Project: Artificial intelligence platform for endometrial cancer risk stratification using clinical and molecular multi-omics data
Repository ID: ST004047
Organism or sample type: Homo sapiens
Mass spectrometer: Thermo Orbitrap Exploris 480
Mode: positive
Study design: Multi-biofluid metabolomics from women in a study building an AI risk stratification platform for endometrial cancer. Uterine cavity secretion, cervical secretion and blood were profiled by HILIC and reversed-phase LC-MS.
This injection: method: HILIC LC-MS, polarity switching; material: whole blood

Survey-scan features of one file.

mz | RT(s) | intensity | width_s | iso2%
199.991 | 407 | 2.8e6 | 7 | -
1113.491 | 407 | 2.5e6 | 13 | -
777.994 | 407 | 2.1e6 | 15 | -
657.979 | 407 | 1.7e6 | 5 | -
269.992 | 407 | 1.6e6 | 18 | -
75.558 | 407 | 1.5e6 | 11 | -
993.011 | 407 | 1.3e6 | 5 | -
268.979 | 408 | 6.0e6 | 20 | -
940.997 | 408 | 5.0e6 | 14 | -
691.496 | 408 | 4.2e6 | 12 | -
500.991 | 408 | 4.2e6 | 15 | -
1089.532 | 408 | 3.7e6 | 11 | -
1031.488 | 408 | 3.5e6 | 13 | -
281.994 | 408 | 3.1e6 | 7 | -
1142.512 | 408 | 2.9e6 | 11 | -
720.016 | 408 | 2.4e6 | 10 | -
114.555 | 408 | 2.3e6 | 10 | -
903.988 | 408 | 2.3e6 | 9 | -
418.988 | 408 | 2.1e6 | 9 | -
855.501 | 408 | 6.4e6 | 9 | -
93.669 | 408 | 5.9e6 | 13 | -
1071.988 | 408 | 5.8e6 | 9 | -
802.018 | 408 | 5.7e6 | 9 | -
102.781 | 408 | 4.6e6 | 7 | -
457.969 | 408 | 4.5e6 | 16 | -
1007.527 | 408 | 4.4e6 | 7 | -
843.521 | 408 | 3.6e6 | 7 | -
925.524 | 408 | 3.3e6 | 11 | -
802.518 | 408 | 2.3e6 | 10 | -
121.004 | 408 | 1.7e6 | 9 | -
1019.508 | 409 | 5.1e6 | 10 | -
1048.528 | 409 | 5.0e6 | 10 | -
1130.030 | 409 | 4.3e6 | 11 | -
1061.011 | 409 | 3.3e6 | 7 | -
105.443 | 409 | 2.9e6 | 13 | -
756.458 | 409 | 2.8e6 | 15 | -
862.988 | 409 | 2.3e6 | 12 | -
550.950 | 409 | 2.0e6 | 6 | -
908.484 | 409 | 6.3e6 | 13 | -
796.957 | 409 | 6.2e6 | 16 | -
1136.950 | 409 | 4.9e6 | 16 | -
1001.967 | 409 | 4.0e6 | 16 | -
1142.011 | 409 | 3.7e6 | 12 | -
527.490 | 409 | 3.1e6 | 7 | -
384.073 | 409 | 2.8e6 | 6 | -
767.937 | 409 | 2.0e6 | 7 | -
198.974 | 410 | 5.5e6 | 9 | -
1101.010 | 410 | 5.4e6 | 11 | -
809.942 | 410 | 3.7e6 | 18 | -
362.095 | 410 | 3.1e6 | 9 | -
1124.971 | 410 | 3.1e6 | 12 | -
621.473 | 410 | 2.5e6 | 15 | -
1084.472 | 410 | 2.2e6 | 9 | -
824.970 | 410 | 2.0e6 | 17 | -
456.944 | 410 | 1.5e6 | 5 | -
704.980 | 411 | 4.3e6 | 16 | -
651.032 | 411 | 4.2e6 | 7 | -
630.081 | 411 | 3.1e6 | 6 | -
269.023 | 411 | 2.4e6 | 20 | -
1154.493 | 411 | 2.2e6 | 3 | -
310.025 | 411 | 1.7e6 | 18 | -
258.110 | 411 | 1.7e6 | 8 | -
764.024 | 411 | 1.6e6 | 11 | -
878.961 | 411 | 6.0e6 | 7 | -
744.478 | 411 | 5.8e6 | 15 | -
919.962 | 411 | 5.7e6 | 7 | -
547.035 | 411 | 4.4e6 | 6 | -
1042.966 | 411 | 4.3e6 | 5 | -
1153.992 | 411 | 3.5e6 | 13 | -
87.220 | 411 | 3.5e6 | 5 | -
711.039 | 411 | 3.2e6 | 5 | -
733.033 | 411 | 2.6e6 | 9 | -
961.467 | 411 | 2.5e6 | 3 | -
548.080 | 411 | 2.0e6 | 6 | -
466.034 | 411 | 1.9e6 | 14 | -
518.015 | 411 | 1.9e6 | 19 | -
198.085 | 411 | 1.8e6 | 7 | -
472.997 | 412 | 5.3e6 | 16 | -
189.000 | 412 | 4.3e6 | 19 | -
973.948 | 412 | 3.2e6 | 16 | -
742.967 | 412 | 3.0e6 | 17 | -
931.943 | 412 | 2.1e6 | 5 | -
756.997 | 412 | 2.0e6 | 5 | -
645.936 | 412 | 2.0e6 | 5 | -
897.044 | 412 | 2.0e6 | 7 | -
602.922 | 412 | 1.6e6 | 5 | -
668.893 | 412 | 1.5e6 | 3 | -
294.964 | 412 | 1.4e6 | 3 | -
812.965 | 412 | 1.0e6 | 8 | -
703.476 | 413 | 5.3e6 | 11 | -
268.984 | 413 | 4.9e6 | 15 | -
629.037 | 413 | 4.6e6 | 6 | -
221.019 | 413 | 4.4e6 | 8 | -
826.981 | 413 | 3.9e6 | 14 | -
815.039 | 413 | 2.2e6 | 5 | -
384.031 | 413 | 1.7e6 | 15 | -
362.980 | 413 | 1.3e6 | 15 | -
1004.992 | 413 | 2.6e6 | 5 | -
526.101 | 413 | 1.6e6 | 7 | -
982.030 | 413 | 1.5e6 | 6 | -
1076.017 | 413 | 1.5e6 | 5 | -
911.006 | 414 | 6.0e6 | 5 | -
664.998 | 414 | 5.7e6 | 7 | -
788.003 | 414 | 5.6e6 | 5 | -
870.006 | 414 | 5.6e6 | 3 | -
799.983 | 414 | 4.1e6 | 5 | -
717.980 | 414 | 4.0e6 | 5 | -
952.011 | 414 | 4.0e6 | 3 | -
922.989 | 414 | 3.7e6 | 6 | -
993.012 | 414 | 3.6e6 | 3 | -
858.026 | 414 | 3.5e6 | 6 | -
635.977 | 414 | 3.1e6 | 5 | -
963.990 | 414 | 2.9e6 | 4 | -
776.523 | 414 | 2.7e6 | 4 | -
870.507 | 414 | 2.5e6 | 5 | -
882.993 | 414 | 2.0e6 | 7 | -
706.502 | 414 | 1.8e6 | 6 | -
1060.998 | 415 | 6.2e6 | 6 | -
747.000 | 415 | 5.5e6 | 6 | -
706.000 | 415 | 5.4e6 | 5 | -
1143.003 | 415 | 4.3e6 | 6 | 44
791.529 | 415 | 3.1e6 | 3 | -
677.480 | 415 | 3.1e6 | 3 | -
829.507 | 415 | 2.6e6 | 5 | -
940.030 | 415 | 2.4e6 | 3 | -
841.486 | 415 | 1.9e6 | 7 | -
899.527 | 415 | 1.7e6 | 3 | -
709.527 | 415 | 1.7e6 | 3 | -
87.892 | 415 | 1.5e6 | 4 | -
853.467 | 415 | 1.3e6 | 4 | -
172.980 | 415 | 7.9e5 | 3 | -
1119.040 | 415 | 5.6e6 | 5 | 37
985.046 | 415 | 3.9e6 | 4 | 42
623.998 | 415 | 3.4e6 | 4 | -
920.954 | 415 | 2.9e6 | 5 | -
855.989 | 415 | 2.7e6 | 5 | -
582.995 | 415 | 2.7e6 | 18 | -
967.022 | 415 | 2.5e6 | 14 | -
668.020 | 415 | 2.4e6 | 4 | -
911.508 | 415 | 2.4e6 | 5 | -
832.030 | 415 | 2.3e6 | 3 | -
844.511 | 415 | 2.1e6 | 3 | -
78.781 | 415 | 1.8e6 | 4 | -
762.508 | 415 | 1.8e6 | 5 | -
586.015 | 415 | 1.8e6 | 5 | -
926.514 | 415 | 1.8e6 | 3 | -
1049.024 | 415 | 1.8e6 | 3 | -
724.998 | 415 | 1.6e6 | 5 | -
594.976 | 415 | 1.4e6 | 3 | -
877.991 | 415 | 1.3e6 | 5 | -
659.057 | 415 | 9.0e5 | 3 | -
821.039 | 416 | 5.2e6 | 4 | -
881.987 | 416 | 3.9e6 | 6 | -
568.980 | 416 | 2.9e6 | 5 | -
776.023 | 416 | 2.7e6 | 5 | -
803.511 | 416 | 2.3e6 | 5 | -
773.983 | 416 | 2.1e6 | 5 | -
375.005 | 416 | 2.1e6 | 5 | -
815.491 | 416 | 1.9e6 | 3 | -
135.003 | 416 | 1.9e6 | 9 | -
1149.051 | 416 | 1.8e6 | 3 | -
104.988 | 416 | 1.8e6 | 15 | -
186.983 | 416 | 1.7e6 | 5 | -
1173.016 | 416 | 1.4e6 | 3 | -
990.981 | 416 | 9.8e5 | 5 | -
673.091 | 417 | 6.1e6 | 4 | 36
903.043 | 417 | 4.8e6 | 4 | -
840.985 | 417 | 4.5e6 | 7 | -
396.987 | 417 | 3.8e6 | 5 | -
651.109 | 417 | 3.5e6 | 3 | -
758.980 | 417 | 3.0e6 | 5 | -
667.014 | 417 | 3.0e6 | 5 | -
642.996 | 417 | 2.8e6 | 5 | -
560.993 | 417 | 2.7e6 | 3 | -
688.959 | 417 | 2.3e6 | 7 | -
750.026 | 417 | 2.2e6 | 4 | -
1084.959 | 417 | 2.0e6 | 5 | -
422.039 | 417 | 1.9e6 | 4 | -
774.984 | 417 | 1.9e6 | 3 | -
781.030 | 417 | 1.7e6 | 5 | -
1063.003 | 417 | 1.5e6 | 5 | -
722.008 | 417 | 1.5e6 | 3 | -
1092.016 | 417 | 1.2e6 | 3 | -
585.012 | 417 | 6.2e6 | 5 | -
816.987 | 417 | 2.9e6 | 5 | -
838.951 | 417 | 2.8e6 | 6 | -
478.989 | 417 | 2.5e6 | 5 | -
779.029 | 417 | 2.3e6 | 4 | -
486.977 | 417 | 2.3e6 | 5 | -
676.978 | 417 | 2.3e6 | 5 | -
729.960 | 417 | 1.9e6 | 6 | -
756.949 | 417 | 1.8e6 | 5 | -
1002.958 | 418 | 2.9e6 | 7 | -
852.964 | 418 | 2.8e6 | 5 | -
329.007 | 418 | 2.3e6 | 8 | -
770.961 | 418 | 2.2e6 | 9 | -
934.968 | 418 | 2.0e6 | 6 | -
718.481 | 418 | 1.9e6 | 5 | -
606.957 | 418 | 1.7e6 | 7 | -
80.948 | 418 | 1.6e6 | 9 | -
